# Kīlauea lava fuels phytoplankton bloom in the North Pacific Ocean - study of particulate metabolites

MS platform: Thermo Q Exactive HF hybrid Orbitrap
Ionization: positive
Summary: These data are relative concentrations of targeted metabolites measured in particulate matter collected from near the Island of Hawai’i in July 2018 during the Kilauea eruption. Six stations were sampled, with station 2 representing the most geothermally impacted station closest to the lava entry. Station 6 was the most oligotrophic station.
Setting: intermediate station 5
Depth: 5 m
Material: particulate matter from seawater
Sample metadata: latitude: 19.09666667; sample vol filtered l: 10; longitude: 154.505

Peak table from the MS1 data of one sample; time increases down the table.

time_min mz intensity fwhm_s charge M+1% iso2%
1.33 191.9561 7.5e4 116 - - -
1.33 111.5222 5.6e4 12 - - -
1.33 310.8625 3.7e4 3 - - -
1.33 276.9132 3.4e4 6 - - -
1.33 152.0567 6.0e5 3 - - -
1.33 194.1289 4.1e5 3 1 12 -
1.33 110.5219 1.3e5 1 - - -
1.33 214.0642 4.2e4 8 - - -
1.33 104.9082 3.8e4 12 - - -
1.34 275.1102 3.0e5 3 - - -
1.34 178.1227 2.2e5 7 - - -
1.34 268.1041 1.5e5 3 - - -
1.34 321.1522 7.3e4 5 - - -
1.34 231.1203 6.3e4 2 - - -
1.34 290.0861 6.0e4 2 - - -
1.34 316.1968 4.3e4 3 - - -
1.34 369.0507 3.3e4 2 - - -
1.35 180.5747 8.7e4 11 - - -
1.35 253.1283 7.3e4 3 - - -
1.35 172.9962 4.9e4 5 - - -
1.35 195.0877 4.1e4 2 - - -
1.35 270.1549 6.9e4 2 - - -
1.35 101.0036 5.5e4 2 - - -
1.35 155.9746 3.8e4 10 - - -
1.35 120.0810 3.6e4 3 - - -
1.36 201.1471 9.5e4 2 - - -
1.36 186.0277 5.1e4 14 - - -
1.36 144.9344 3.9e4 6 - - -
1.36 150.0268 3.5e4 3 - - -
1.36 292.1524 8.0e4 3 - - -
1.36 99.0140 5.6e4 1 - - -
1.36 293.8550 4.3e4 78 - - -
1.37 130.9666 3.5e5 154 - - -
1.37 232.1544 1.3e5 5 - - -
1.37 114.9673 5.3e4 147 - - -
1.37 150.0852 5.2e4 4 - - -
1.37 248.8068 4.3e4 8 - - -
1.37 229.0723 4.0e4 14 - - -
1.37 127.0504 1.0e5 3 - - -
1.37 124.0396 3.4e4 16 - - -
1.38 178.0863 2.6e5 3 - - -
1.38 204.9669 8.2e4 154 - - -
1.38 255.9875 4.6e4 3 - - -
1.38 169.0088 4.3e4 61 - - -
1.38 161.0961 3.7e4 10 - - -
1.38 232.1196 3.2e4 5 - - -
1.38 208.1333 2.4e5 3 - - -
1.38 110.5220 1.5e5 3 - - -
1.38 204.9571 4.0e4 6 - - -
1.39 174.9534 2.9e5 453 - - -
1.39 178.0724 8.0e4 4 - - -
1.39 200.9912 6.0e4 23 - - -
1.39 173.9587 4.8e4 8 - - -
1.39 129.0535 4.0e4 10 - - -
1.39 213.2837 4.0e4 7 - - -
1.39 244.9468 3.9e4 4 - - -
1.39 214.9001 3.9e4 7 - - -
1.39 185.9420 3.8e4 19 - - -
1.39 200.1466 3.4e4 7 - - -
1.40 237.1235 4.1e4 1 - - -
1.40 151.9786 3.5e4 17 - - -
1.41 127.0392 3.9e4 7 - - -
1.41 185.1173 3.7e4 16 - - -
1.41 193.0653 3.4e4 3 - - -
1.41 120.0238 8.3e5 27 - - -
1.41 159.9648 6.6e4 146 - - -
1.41 171.0651 3.8e4 4 - - -
1.42 311.1239 4.7e4 4 - - -
1.42 135.9455 3.5e4 2 - - -
1.42 94.5463 3.2e5 9 - - -
1.42 180.5746 6.0e4 6 - - -
1.42 160.0224 5.9e4 10 - - -
1.42 359.1814 5.8e4 4 - - -
1.42 200.9911 5.1e4 3 - - -
1.42 210.0612 5.1e4 4 - - -
1.42 226.0386 4.9e4 2 - - -
1.42 248.9525 3.9e4 2 - - -
1.42 173.9594 3.7e4 6 - - -
1.42 154.9803 3.7e4 25 - - -
1.42 100.0333 3.6e4 3 - - -
1.43 239.1755 5.6e5 2 1 13 -
1.43 96.9614 6.6e4 136 - - -
1.43 176.9521 4.9e4 68 - - -
1.43 345.2022 4.9e4 4 - - -
1.43 117.1026 1.0e5 3 - - -
1.44 110.5220 1.4e5 4 - - -
1.44 311.2078 8.3e4 3 - - -
1.44 183.9881 5.5e4 5 - - -
1.45 153.9934 4.7e4 10 - - -
1.45 172.9963 4.6e4 7 - - -
1.45 114.4977 5.0e4 38 - - -
1.45 130.0864 3.7e4 18 - - -
1.45 272.9417 3.5e4 8 - - -
1.46 247.1667 2.9e5 10 - - -
1.46 195.1017 3.6e4 13 - - -
1.46 116.1437 3.2e4 7 - - -
1.47 99.0141 6.5e4 2 - - -
1.47 121.0651 3.9e4 5 - - -
1.47 162.0023 3.5e4 2 - - -
1.47 246.0367 1.2e5 3 - - -
1.47 174.9567 1.2e5 129 - - -
1.47 309.1922 3.9e4 2 - - -
1.47 196.0069 3.3e4 6 - - -
1.48 167.0693 4.0e4 4 - - -
1.48 226.1439 1.4e5 5 - - -
1.48 114.9645 5.8e4 155 - - -
1.48 183.9882 5.8e4 6 - - -
1.48 181.0836 3.3e4 5 - - -
1.49 230.0595 4.8e4 2 - - -
1.49 172.9963 4.4e4 4 - - -
1.49 248.1701 4.4e4 5 - - -
1.49 241.1183 7.2e4 2 - - -
1.49 167.9820 4.2e4 18 - - -
1.49 142.0099 3.6e4 4 - - -
1.49 229.0724 3.2e4 2 - - -
1.50 403.1211 5.2e4 2 - - -
1.50 229.1549 8.5e4 4 - - -
1.50 137.0268 3.3e4 3 - - -
1.51 135.1169 4.8e4 71 - - -
1.51 144.0043 3.4e4 7 - - -
1.51 110.5220 1.7e5 5 - - -
1.52 160.0227 6.4e4 5 - - -
1.53 181.1274 2.5e5 3 - - -
1.53 156.9661 1.2e5 161 - - -
1.53 99.0141 7.4e4 3 - - -
1.53 253.1184 6.2e4 3 - - -
1.53 164.1009 5.5e4 2 - - -
1.53 200.9912 5.3e4 3 - - -
1.53 248.1317 4.1e4 2 - - -
1.53 199.0578 8.9e4 3 - - -
1.53 111.5222 5.2e4 7 - - -
1.54 313.1760 4.6e4 2 - - -
1.54 106.0655 4.1e4 78 - - -
1.54 113.0171 3.7e4 10 - - -
1.54 99.0141 7.4e4 1 - - -
1.54 180.5748 7.4e4 14 - - -
1.54 135.9454 3.8e4 6 - - -
1.54 128.1072 3.6e4 15 - - -
1.55 148.1121 4.9e4 57 - - -
1.55 110.0604 4.7e4 40 - - -
1.55 263.9260 4.3e4 153 - - -
1.55 112.0760 3.7e4 96 - - -
1.55 286.1280 8.2e4 5 - - -
1.55 127.0392 4.2e4 6 - - -
1.55 167.0692 3.2e4 3 - - -
1.56 223.1078 8.5e4 4 - - -
1.56 167.1067 7.7e4 72 - - -
1.56 183.9885 6.5e4 7 - - -
1.56 151.0615 4.3e4 2 - - -
1.56 196.0830 2.8e5 2 - - -
1.56 194.0675 4.0e4 2 - - -
1.56 149.1173 3.2e4 2 - - -
1.57 171.0992 3.8e5 3 - - -
1.57 217.9539 5.1e4 57 - - -
1.57 159.9357 3.6e4 3 - - -
1.58 172.9963 4.5e4 5 - - -
1.58 120.0810 3.3e4 3 - - -
1.58 216.0963 1.3e5 57 - - -
1.58 99.0141 8.4e4 5 - - -
1.58 103.0323 4.0e4 14 - - -
1.59 186.9563 5.2e5 182 - - -
1.59 294.1794 5.5e4 3 - - -
1.59 248.8068 3.5e4 2 - - -
1.59 280.1292 3.4e4 2 - - -
1.59 94.5460 3.0e5 12 - - -
1.60 101.0534 4.9e4 23 - - -
1.60 186.0276 4.9e4 10 - - -
1.60 200.9908 4.9e4 2 - - -
1.60 162.0149 3.7e4 17 - - -
1.60 297.1809 3.4e4 2 - - -
1.60 209.9873 3.4e4 5 - - -
1.60 173.9594 4.5e4 12 - - -
1.60 184.9610 3.8e4 101 - - -
1.60 171.9594 3.5e4 7 - - -
1.61 316.0528 4.2e4 18 - - -
1.61 181.1223 3.8e4 156 - - -
1.61 224.8762 3.4e4 5 - - -
1.62 99.5127 2.7e5 138 - - -
1.62 163.0424 7.7e4 4 - - -
1.62 208.1194 6.1e4 3 - - -
1.62 148.5225 5.8e4 72 - - -
1.62 223.0636 3.3e4 12 - - -
1.63 110.5220 1.7e5 16 - - -
1.63 231.1704 1.3e5 4 - - -
1.63 149.9561 4.5e4 36 - - -
1.63 214.0640 4.2e4 16 - - -
1.64 328.2331 3.5e5 3 1 16 -
1.64 111.9687 1.4e5 191 - - -
1.64 146.9614 1.4e5 158 - - -
1.64 194.0675 8.0e4 3 - - -
1.64 321.1311 4.3e4 3 - - -
1.64 98.0141 4.0e4 6 - - -
1.64 179.0637 3.6e4 4 - - -
1.64 94.0059 3.3e4 10 - - -
1.64 200.9912 5.8e4 4 - - -
1.64 234.9471 5.1e4 74 - - -
1.64 113.0171 4.5e4 3 - - -
1.65 214.1098 6.8e4 5 - - -
1.65 99.0140 6.6e4 3 - - -
1.65 167.0698 3.7e4 6 - - -
